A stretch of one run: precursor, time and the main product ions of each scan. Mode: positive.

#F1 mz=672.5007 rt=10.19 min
mass/charge;rel_int
218.1339;2
352.2521;20
353.2556;5
357.2296;1
416.2530;100
417.2562;27
418.2545;7
613.4803;1
672.4980;3

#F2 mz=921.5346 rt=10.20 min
mass/charge;rel_int
565.1990;5
583.2062;7
584.2106;3
585.2079;3
593.1921;6
625.2210;100
626.2250;42
627.2225;34
628.2224;11
642.2265;11
643.2325;57
644.2332;30
645.2324;23
646.2371;9
903.5300;7
904.5302;8
905.5277;5
921.5385;17

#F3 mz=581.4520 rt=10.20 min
mass/charge;rel_int
81.0356;3
119.0564;3
133.0753;3
147.0901;4
159.0921;3
225.0555;3
307.1911;5
323.1861;8
324.1937;3
325.2027;91
326.2048;17
327.2184;10
578.4375;8
578.5778;3
579.3099;3
579.4366;67
579.5900;2
581.4534;100

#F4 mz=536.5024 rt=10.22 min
mass/charge;rel_int
94.0327;2
119.0566;1
121.0718;1
133.0735;1
245.2114;1
250.2375;8
251.2411;2
256.2489;3
262.2383;100
263.2414;23
264.2453;2
280.2499;18
281.2536;3
500.4774;2
518.4905;3
519.4933;1

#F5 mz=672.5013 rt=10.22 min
mass/charge;rel_int
218.1327;2
352.2524;22
353.2559;6
355.2146;1
401.2306;1
416.2530;100
417.2562;27
418.2543;6
419.2585;1
611.4639;1
613.4777;1
669.5126;1
669.5697;1
670.5038;1
672.5007;17

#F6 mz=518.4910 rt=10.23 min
mass/charge;rel_int
93.0366;1
94.0332;2
105.0391;1
121.0722;1
122.0680;1
245.2098;2
250.2366;8
251.2399;2
256.2484;4
262.2379;100
263.2412;19
264.2461;1
280.2501;19
281.2533;4
500.4782;1
518.4880;2

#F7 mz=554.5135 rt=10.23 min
mass/charge;rel_int
95.0545;10
109.0348;9
123.0108;8
163.0534;8
223.0784;10
252.2147;21
266.2725;17
284.2816;35
296.3143;8
297.1701;25
299.1830;11
518.4898;41
519.4961;8
536.5021;45
537.5079;26
551.4021;8
551.6316;100
552.6257;26

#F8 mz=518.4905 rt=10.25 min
mass/charge;rel_int
81.0352;1
94.0321;3
95.0527;1
119.0557;2
121.0731;2
122.0674;1
133.0742;2
135.0897;2
245.2109;1
250.2372;8
251.2396;2
256.2480;4
262.2379;100
263.2422;21
264.2446;2
280.2495;18
281.2519;5
518.4914;2

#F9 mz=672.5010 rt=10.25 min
mass/charge;rel_int
150.0643;1
218.1334;2
352.2523;29
353.2549;7
354.2605;1
416.2534;100
417.2563;27
418.2545;6
608.4983;2
672.5010;19

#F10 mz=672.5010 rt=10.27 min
mass/charge;rel_int
150.0633;2
218.1333;2
219.1393;1
352.2520;31
353.2568;8
354.2574;2
416.2531;100
417.2562;28
418.2531;6
608.5022;2
609.5056;1
669.5031;1
669.5626;1
672.5007;23

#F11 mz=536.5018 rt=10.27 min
mass/charge;rel_int
81.0342;2
94.0318;3
95.0534;1
133.0733;1
245.2090;2
250.2371;9
256.2484;5
262.2383;100
263.2417;22
264.2471;2
280.2502;20
281.2528;5
282.2643;4
500.4752;1
518.4907;3
519.4844;1
533.4576;1
533.4913;1

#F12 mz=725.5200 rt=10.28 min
mass/charge;rel_int
197.0580;1
211.1872;1
285.2300;2
286.2372;1
313.2654;1
400.2816;1
447.2899;1
469.2723;16
470.2794;6
471.2875;1
497.3064;7
498.3070;3
558.4824;1
685.4394;2
686.4329;1
722.5387;2
723.4846;1
725.5198;100

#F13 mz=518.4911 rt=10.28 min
mass/charge;rel_int
94.0344;5
121.0712;5
135.0903;6
140.0795;7
233.1332;6
235.1119;4
250.2363;7
256.2506;7
262.2387;100
263.2403;18
280.2505;24
281.2557;6
349.1561;5
502.4936;5
515.3543;16
515.3960;11
516.3604;13
516.4110;7

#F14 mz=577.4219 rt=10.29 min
mass/charge;rel_int
321.1720;13
322.1774;2
323.1870;3
339.1839;3
574.4503;1
575.4180;2
575.4595;4
577.4217;100

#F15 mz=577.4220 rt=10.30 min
mass/charge;rel_int
123.0144;1
133.0774;1
157.0772;1
196.0750;1
321.1718;13
322.1772;2
323.1877;2
324.1913;1
325.2001;1
339.1846;3
340.1896;1
574.4514;1
575.4210;2
575.4654;6
577.4219;100

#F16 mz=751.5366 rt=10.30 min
mass/charge;rel_int
184.0518;1
311.2494;1
313.2648;1
320.1381;1
469.2741;3
475.3238;1
495.2912;5
496.2914;1
497.3055;11
498.3071;4
499.3104;1
523.3221;1
644.4117;1
696.5250;1
748.5355;1
748.5869;1
749.5590;4
751.5358;100

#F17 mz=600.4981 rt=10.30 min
mass/charge;rel_int
81.0337;19
93.0365;20
121.0727;19
123.0117;24
145.0748;38
147.0946;20
161.1093;17
187.1292;19
189.1037;19
225.1514;25
253.1785;17
281.1751;37
299.1910;35
301.2087;18
341.1967;34
343.2167;66
597.4449;100
598.4596;82

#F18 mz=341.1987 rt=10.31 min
mass/charge;rel_int
87.0111;4
137.0722;4
169.0803;3
181.0605;4
183.0458;6
204.0422;5
209.0616;11
223.0737;4
240.2170;4
265.0906;4
339.1835;22
341.1989;100

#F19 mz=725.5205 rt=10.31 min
mass/charge;rel_int
123.0877;9
311.2496;22
313.2648;27
347.2133;5
377.3013;10
419.2401;5
469.2816;9
469.3084;10
471.2829;7
497.3052;6
549.4839;17
657.5155;5
685.4335;31
686.4352;16
722.4746;8
722.5380;9
723.5459;13
725.5200;100

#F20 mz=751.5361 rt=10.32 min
mass/charge;rel_int
109.0702;1
203.0331;1
243.0664;1
262.2381;1
311.2504;1
313.2643;2
320.1398;1
469.2716;3
495.2895;6
496.2940;3
497.3060;14
498.3079;5
523.3206;1
748.5329;1
749.5530;2
751.5357;100

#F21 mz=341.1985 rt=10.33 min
mass/charge;rel_int
81.0318;6
105.0385;5
109.0318;5
121.0353;8
131.0583;7
149.0663;6
153.0312;6
193.1017;7
209.0591;6
339.1744;16
341.1977;100

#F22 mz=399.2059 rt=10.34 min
mass/charge;rel_int
109.0362;3
123.0512;4
184.8627;2
209.0576;5
223.0749;3
251.1066;2
267.1048;3
297.1247;3
340.2026;3
396.4135;3
397.1927;4
399.2072;100

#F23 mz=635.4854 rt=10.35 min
mass/charge;rel_int
84.9932;2
123.0123;1
161.1097;1
185.1116;1
295.1754;3
349.1930;1
353.2212;7
354.2270;2
379.2086;1
577.4282;2
579.4458;1
581.4466;1
593.4404;2
632.4904;3
632.5762;1
633.4607;4
633.4904;5
635.4868;100

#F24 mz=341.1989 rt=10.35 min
mass/charge;rel_int
95.0159;6
147.0521;5
151.0524;5
204.0421;5
209.0617;8
255.0999;5
297.3224;7
339.1842;11
341.1989;100

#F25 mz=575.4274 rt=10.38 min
mass/charge;rel_int
105.0385;2
107.0576;1
119.0554;1
135.0890;1
187.1192;1
195.0734;1
237.0918;1
317.2006;3
320.2528;1
321.1703;3
323.1866;2
351.1705;6
463.3001;25
464.3024;7
572.4384;3
572.5114;3
573.4467;10
575.4264;100

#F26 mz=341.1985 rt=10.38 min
mass/charge;rel_int
133.0744;6
163.0893;5
183.0379;9
193.0669;5
195.0755;9
197.0582;6
209.0577;17
296.3197;7
311.1850;5
339.1310;10
339.1677;14
341.1966;100

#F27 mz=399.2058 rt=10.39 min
mass/charge;rel_int
123.0124;3
137.1047;3
163.0496;3
173.1093;3
197.1323;3
209.0593;4
223.0780;4
263.1125;3
267.1042;6
281.1260;3
323.1346;3
338.1715;3
339.1849;5
341.1912;4
396.4100;3
397.1409;3
397.2171;4
399.2057;100

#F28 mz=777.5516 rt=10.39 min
mass/charge;rel_int
165.0659;2
184.0525;1
210.1666;1
313.2624;2
337.2670;1
341.1034;1
401.1227;2
497.3078;12
498.3134;4
499.3086;1
500.2349;2
521.3051;5
522.3145;2
774.5486;2
774.6204;1
775.5499;2
775.6403;2
777.5514;100

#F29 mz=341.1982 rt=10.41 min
mass/charge;rel_int
121.0716;4
143.0587;5
149.0702;6
187.1243;5
209.0572;9
223.0772;7
279.1060;7
339.1854;20
341.1976;100

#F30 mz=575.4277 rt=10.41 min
mass/charge;rel_int
97.0323;9
119.0559;8
122.0768;6
123.0133;11
175.0865;7
181.0609;8
189.0716;6
317.1957;13
321.1706;11
323.1900;19
463.2991;28
533.3718;6
572.5015;54
573.2807;6
573.3711;9
573.4504;59
573.4960;35
575.4276;100

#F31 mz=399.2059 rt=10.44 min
mass/charge;rel_int
97.0309;6
111.0142;3
115.0454;4
149.0348;4
182.9774;4
195.0253;3
209.0559;9
339.1814;3
341.1977;5
396.4108;4
397.2088;8
399.2063;100

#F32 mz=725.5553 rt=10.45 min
mass/charge;rel_int
337.2631;2
409.2656;2
469.3090;30
470.3124;7
471.3096;2
495.2626;3
551.3296;3
593.5038;2
607.3944;2
663.4612;2
665.5263;1
685.4396;6
686.4368;3
722.5321;1
723.3901;2
723.5160;2
723.5424;2
725.5567;100

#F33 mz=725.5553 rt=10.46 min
mass/charge;rel_int
149.1097;2
201.1440;2
381.3417;2
469.3101;42
470.3102;14
495.2632;5
496.2657;2
551.3316;3
552.3326;3
553.3309;2
593.5139;2
594.5160;2
607.3929;3
685.4341;5
686.4341;2
722.5672;2
723.5210;3
725.5550;100

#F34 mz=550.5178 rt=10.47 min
mass/charge;rel_int
81.0347;3
95.0534;6
96.0481;5
108.0496;5
109.0718;3
137.0331;4
147.0908;6
161.0726;3
237.1325;3
247.2270;3
256.2493;16
257.2532;5
259.2297;6
276.2541;100
277.2580;22
294.2621;9
532.5054;5
547.3507;3

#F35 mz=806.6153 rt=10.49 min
mass/charge;rel_int
184.0506;1
803.6308;1
806.6155;100

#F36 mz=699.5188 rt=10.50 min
mass/charge;rel_int
97.0691;8
161.1080;4
255.1938;8
315.2179;6
317.2369;5
355.2150;98
356.2202;18
409.3727;3
639.4954;100
640.4999;44
641.5000;11
645.3684;4
696.5356;8
696.6151;4
697.4855;8
697.5247;8
697.5997;4
699.5181;50

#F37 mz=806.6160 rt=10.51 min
mass/charge;rel_int
184.0524;1
496.3261;1
803.6136;1
806.6157;100

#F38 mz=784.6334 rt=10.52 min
mass/charge;rel_int
96.0489;4
247.2276;4
259.2272;16
260.2303;5
276.2549;100
277.2581;20
294.2674;11
328.3109;19
424.3707;14
425.3764;7
574.5594;4
586.5556;32
587.5585;16
588.5679;9
604.5650;18
605.5665;10
766.6170;8
767.6221;5

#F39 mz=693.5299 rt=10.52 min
mass/charge;rel_int
186.1267;1
226.1629;1
266.1969;1
317.2354;1
333.1964;1
411.2651;4
412.2686;1
413.2768;1
438.2979;1
540.4393;1
562.5178;1
634.5385;1
690.5181;2
690.6190;1
691.4700;2
691.5375;2
691.6071;1
693.5299;100

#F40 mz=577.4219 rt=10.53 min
mass/charge;rel_int
109.0690;2
119.0537;1
137.1072;2
145.0747;2
163.0518;4
191.0832;2
237.0927;1
321.1665;3
322.1712;1
323.1882;25
324.1887;4
325.2032;4
339.1834;3
340.1942;2
574.4469;2
574.4817;2
575.4249;9
577.4219;100

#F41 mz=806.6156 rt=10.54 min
mass/charge;rel_int
97.0704;1
128.1172;1
181.0648;1
184.0517;2
193.0628;1
210.1659;1
369.3393;1
379.2790;1
383.3536;1
496.3191;1
572.5118;1
641.4982;1
676.5553;1
738.5694;2
803.6116;2
803.6751;1
804.6031;2
806.6158;100

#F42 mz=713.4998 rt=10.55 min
mass/charge;rel_int
224.1847;7
283.1919;8
315.2220;21
319.1732;17
336.3154;43
337.2037;28
337.3246;9
397.2276;21
398.2333;10
432.2548;7
454.2915;26
455.2897;9
653.4768;100
654.4787;40
655.4764;12
710.5403;49
711.5385;42
713.5071;57

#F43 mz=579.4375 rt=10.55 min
mass/charge;rel_int
105.0377;2
109.0741;3
123.0115;3
237.0986;2
282.2654;2
321.1717;2
323.1308;2
323.1868;100
324.1901;32
325.2029;17
326.2031;4
327.2120;2
341.1974;3
489.3003;2
576.4302;3
577.2975;3
577.4219;19
579.4348;55

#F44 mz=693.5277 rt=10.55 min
mass/charge;rel_int
128.1143;4
186.1269;8
224.1852;6
355.1751;5
374.2994;5
411.2652;6
438.2893;6
439.2797;5
500.4073;6
560.4973;5
561.5071;4
630.5453;12
690.4980;7
690.5353;8
690.6035;4
691.5113;9
691.5978;4
693.5302;100

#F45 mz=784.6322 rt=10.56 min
mass/charge;rel_int
184.0521;11
259.2265;10
276.2545;100
277.2613;17
294.2636;15
328.3126;18
375.2441;13
406.3563;9
424.3720;18
560.4972;9
586.5551;32
587.5515;13
588.5670;12
604.5664;21
766.6265;16
781.5670;16
782.5894;15
784.6334;33

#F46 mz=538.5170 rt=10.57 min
mass/charge;rel_int
181.0609;1
252.2534;10
253.2552;1
256.2481;2
264.2540;100
265.2572;18
266.2581;2
282.2653;18
283.2688;4
520.5063;4
521.5083;1
535.4090;2
536.4166;2
536.6111;2

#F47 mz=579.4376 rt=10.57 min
mass/charge;rel_int
133.0712;5
177.0679;5
264.2540;7
282.2678;6
291.1089;5
293.1232;8
321.1693;6
323.1877;90
324.1941;15
325.1467;5
325.2047;50
576.4315;7
576.5114;7
577.2886;5
577.3560;6
577.4225;31
577.4783;12
579.4394;100

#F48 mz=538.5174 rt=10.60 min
mass/charge;rel_int
252.2528;10
253.2575;2
256.2486;2
264.2540;100
265.2576;19
266.2609;1
282.2656;14
283.2689;4
520.5029;2
536.6122;1

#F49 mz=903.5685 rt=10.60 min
mass/charge;rel_int
503.2392;11
521.2505;6
537.2466;15
538.2546;43
539.2562;11
565.2424;28
566.2474;13
581.2747;11
607.2558;20
608.2570;6
624.2596;8
625.2654;100
626.2681;44
627.2734;9
885.5565;29
886.5596;17
887.5644;6
903.5678;92

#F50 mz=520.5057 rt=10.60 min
mass/charge;rel_int
97.0295;2
99.0138;3
163.0499;3
237.0958;2
251.1115;3
252.2529;11
253.1257;3
253.2555;3
264.2537;100
265.2574;24
282.2636;17
289.1296;3
293.1183;3
295.1421;4
517.2310;3
517.3608;5
518.3765;4
518.4541;5

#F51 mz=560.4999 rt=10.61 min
mass/charge;rel_int
123.0107;5
163.0897;5
179.0467;5
181.0627;10
196.0799;5
197.0599;6
277.1244;5
291.0972;5
298.3336;5
303.1786;6
307.1923;5
373.1599;5
409.1897;6
557.4049;5
557.4509;34
558.2844;5
558.4569;15
560.4985;100

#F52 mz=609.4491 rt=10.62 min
mass/charge;rel_int
93.0363;3
121.0724;2
135.0887;2
147.0899;3
171.0948;3
173.1102;4
183.0966;3
211.1304;3
227.1271;2
253.1772;4
271.1907;3
299.1890;3
353.1993;100
354.2017;24
355.2079;5
379.2740;5
607.4847;17
609.4498;68

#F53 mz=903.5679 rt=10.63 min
mass/charge;rel_int
503.2421;12
521.2534;8
537.2498;16
538.2556;43
539.2588;12
565.2421;34
566.2441;18
581.2744;10
606.2562;5
607.2523;20
608.2496;11
624.2607;8
625.2662;100
626.2686;49
627.2708;9
885.5648;37
886.5594;20
903.5667;95

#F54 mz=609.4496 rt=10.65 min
mass/charge;rel_int
133.0727;4
135.0887;3
147.0901;5
173.1082;3
181.0608;3
201.1054;4
253.1799;8
271.1908;3
296.3203;3
325.2031;4
326.2039;4
353.1997;100
354.2019;25
355.2144;8
357.2286;4
606.4689;6
607.4822;16
609.4494;61

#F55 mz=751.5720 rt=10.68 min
mass/charge;rel_int
347.2077;2
355.1747;1
361.2647;1
375.2389;1
469.3110;2
686.5460;1
705.5064;1
748.5574;1
748.6183;1
749.3287;1
749.4909;1
749.5562;2
751.5728;100

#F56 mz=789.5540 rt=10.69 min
mass/charge;rel_int
207.0822;2
217.0680;2
224.1868;2
235.0777;2
251.0767;2
279.0721;10
297.0842;7
505.2692;2
617.4033;5
677.4275;4
729.5326;10
730.5346;3
731.5348;2
786.0569;2
786.5865;17
786.6597;2
787.5909;12
789.5529;100

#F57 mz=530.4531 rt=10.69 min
mass/charge;rel_int
123.0128;5
137.0686;4
156.0671;4
183.0454;6
193.0663;5
195.0771;4
197.0635;7
251.1080;5
263.1098;6
267.1050;7
271.1578;11
274.2009;87
275.2031;17
276.2137;10
431.2275;5
527.4011;12
528.4126;13
530.4493;100

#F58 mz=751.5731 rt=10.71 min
mass/charge;rel_int
165.0682;1
347.2114;1
363.1805;1
375.2390;1
384.3673;1
419.2427;1
469.3112;3
470.3164;1
597.4523;1
598.4500;1
668.5261;1
685.5428;1
748.5551;1
748.6174;1
749.5208;1
749.5685;1
749.6049;2
751.5720;100

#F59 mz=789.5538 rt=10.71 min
mass/charge;rel_int
184.0496;2
207.0822;2
224.1832;2
251.0759;2
261.0603;2
279.0718;11
280.0734;3
281.0751;2
297.0856;9
353.1488;2
617.4042;6
618.4050;3
677.4238;5
729.5347;10
730.5312;7
786.5866;14
787.5969;9
789.5525;100

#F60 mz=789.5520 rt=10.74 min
mass/charge;rel_int
184.0498;3
224.1846;3
233.0642;3
235.0836;3
251.0772;3
261.0652;2
279.0734;16
297.0860;8
298.0871;2
353.1489;3
617.4069;4
677.4237;4
729.5327;12
730.5314;6
786.5919;17
787.6053;10
787.6609;5
789.5509;100

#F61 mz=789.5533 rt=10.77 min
mass/charge;rel_int
233.0623;3
251.0778;4
261.0619;3
279.0733;25
280.0807;3
297.0840;14
353.1531;5
381.1843;2
445.3588;3
505.2737;3
617.4062;4
618.4062;2
677.4132;3
729.5280;6
730.5350;6
786.5937;9
787.5966;8
789.5544;100

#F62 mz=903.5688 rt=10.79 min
mass/charge;rel_int
503.2375;15
537.2474;15
538.2534;32
539.2580;11
563.2679;10
565.2433;24
566.2490;12
591.2612;56
592.2653;19
607.2561;16
623.2916;20
624.2709;12
625.2674;83
626.2703;34
885.5583;28
886.5613;14
901.5916;23
903.5686;100

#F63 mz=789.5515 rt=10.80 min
mass/charge;rel_int
184.0521;5
205.0664;5
233.0636;5
261.0604;4
279.0728;28
280.0753;5
297.0852;15
313.2703;5
353.1536;3
387.2384;4
405.2572;3
617.4023;5
729.5377;6
730.5309;6
786.5522;3
786.6020;6
787.6123;19
789.5517;100

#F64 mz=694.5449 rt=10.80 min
mass/charge;rel_int
111.0836;3
152.0443;3
228.1782;4
335.1725;3
358.2960;3
374.2946;18
375.2952;3
438.2549;3
438.2958;44
439.2990;11
440.2953;6
500.4089;3
630.5413;18
631.5489;10
691.5323;12
692.5369;10
692.6119;3
694.5432;100

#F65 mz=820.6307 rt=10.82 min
mass/charge;rel_int
146.9565;1
184.0523;1
496.3247;1
636.5479;1
753.5533;2
754.5554;1
759.5277;3
760.5397;1
761.5290;1
817.5756;1
818.5945;2
820.6315;100

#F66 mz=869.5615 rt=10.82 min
mass/charge;rel_int
104.0756;1
147.0882;1
177.0693;1
305.1325;1
531.2352;1
533.2534;3
534.2605;2
591.1605;1
591.2592;52
592.2634;23
593.2726;15
594.2836;2
685.6183;1
866.6430;1
866.7054;2
867.6437;3
867.6880;2
869.5612;100

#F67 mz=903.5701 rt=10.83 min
mass/charge;rel_int
538.2499;31
539.2555;16
563.2654;14
565.2442;27
591.2610;97
592.2661;47
593.2779;18
607.2535;24
609.2321;21
623.2893;30
624.2877;18
625.2662;100
626.2665;36
870.5586;17
885.5528;24
886.5640;19
901.5945;38
903.5668;99

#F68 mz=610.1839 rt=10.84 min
mass/charge;rel_int
147.0397;9
149.0198;15
167.0322;10
221.0653;21
239.0786;38
240.0798;8
266.9845;13
281.0379;14
284.9954;31
285.9977;10
299.0487;36
300.0513;9
355.0603;100
356.0612;31
357.0590;19
400.9779;9
415.0300;11
418.9879;12

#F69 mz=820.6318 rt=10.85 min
mass/charge;rel_int
128.1198;1
146.9558;1
184.0540;1
215.1565;1
313.2618;2
339.2764;1
517.3810;1
577.5148;2
613.5564;1
635.5363;2
677.5370;1
753.5604;1
754.5552;1
759.5446;5
760.5377;2
817.5901;2
818.6099;3
820.6318;100

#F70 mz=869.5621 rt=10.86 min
mass/charge;rel_int
533.2527;38
534.2584;11
535.2623;2
561.2394;1
591.2607;56
592.2659;60
593.2740;92
594.2769;28
595.2805;4
596.2776;1
685.6160;1
867.6417;2
867.7294;1
869.5615;100

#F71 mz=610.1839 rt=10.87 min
mass/charge;rel_int
73.0104;8
147.0402;9
149.0194;13
167.0320;12
221.0670;25
239.0785;35
240.0793;8
266.9847;15
281.0378;17
284.9971;34
299.0497;36
300.0498;8
355.0606;100
356.0612;35
357.0594;19
400.9776;12
415.0299;12
418.9896;12

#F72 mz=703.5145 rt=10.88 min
mass/charge;rel_int
97.0684;1
203.1585;1
255.1929;2
286.1293;1
311.2612;1
322.1560;2
350.1478;2
409.3782;1
434.2845;1
462.2831;1
479.2564;2
591.3885;16
592.3884;4
593.3975;1
700.5675;2
701.4302;1
701.5595;5
703.5144;100

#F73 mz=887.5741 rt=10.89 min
mass/charge;rel_int
531.2368;11
532.2396;4
548.2403;3
549.2487;9
550.2534;3
559.2327;8
560.2369;3
591.2602;100
592.2634;40
593.2666;8
608.2632;13
609.2700;50
610.2732;18
611.2761;4
869.5627;11
870.5673;7
871.5638;2
887.5729;25

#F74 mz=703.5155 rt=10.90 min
mass/charge;rel_int
97.0700;2
161.1086;1
255.1966;2
286.1301;1
311.2625;1
409.3832;2
416.2522;3
417.2581;1
479.2569;4
591.3895;18
592.3946;4
607.3862;2
700.5225;2
700.5689;2
701.3809;1
701.4448;1
701.5656;7
703.5133;100

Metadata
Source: Sarcophyton trocheliophorum
Mass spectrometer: maXis
Study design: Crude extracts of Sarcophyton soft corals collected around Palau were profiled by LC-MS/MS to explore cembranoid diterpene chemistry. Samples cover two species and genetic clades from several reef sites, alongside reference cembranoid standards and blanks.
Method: C18 reverse phase, ESI positive, maXis
Material: soft coral crude extract
Extract: dichloromethane-methanol (1:1)
Setting: Short Drop-Off
Latitude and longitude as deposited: 7.27 N, 134.53 E
Project: Sarcophyton coral samples from Palau
